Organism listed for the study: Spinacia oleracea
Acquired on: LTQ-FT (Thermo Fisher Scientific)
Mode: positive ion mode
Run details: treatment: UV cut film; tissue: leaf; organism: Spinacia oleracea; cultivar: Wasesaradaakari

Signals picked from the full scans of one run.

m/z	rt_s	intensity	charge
754.258	1250	2.0e4	-
552.842	1250	1.9e4	-
425.267	1250	1.2e4	-
368.565	1250	1.0e4	-
789.767	1252	1.8e4	-
394.892	1252	1.5e4	-
502.585	1252	1.4e4	-
266.233	1252	8.6e3	-
249.206	1254	9.4e3	-
350.117	1256	2.8e4	-
381.036	1256	1.0e4	-
1125.688	1256	8.4e3	-
1141.329	1258	2.7e4	1
691.048	1258	2.4e4	-
924.468	1258	2.0e4	-
1208.696	1258	1.8e4	-
983.128	1258	1.7e4	-
1308.917	1258	1.3e4	2
1047.936	1258	1.2e4	-
541.282	1258	1.2e4	-
368.563	1258	1.1e4	-
685.163	1260	2.7e4	-
1208.621	1260	2.4e4	-
1208.311	1260	2.4e4	-
924.235	1260	1.9e4	-
1105.402	1260	1.8e4	-
1208.234	1260	1.7e4	-
924.651	1260	1.7e4	-
924.590	1260	1.6e4	-
1048.468	1260	1.5e4	-
309.998	1260	1.4e4	-
1208.849	1260	1.3e4	-
982.560	1260	1.2e4	-
1048.738	1260	1.1e4	-
1006.903	1260	9.7e3	-
924.357	1262	2.8e4	-
1208.389	1262	2.5e4	-
1047.135	1262	2.5e4	3
924.179	1262	2.3e4	-
1047.064	1262	2.2e4	3
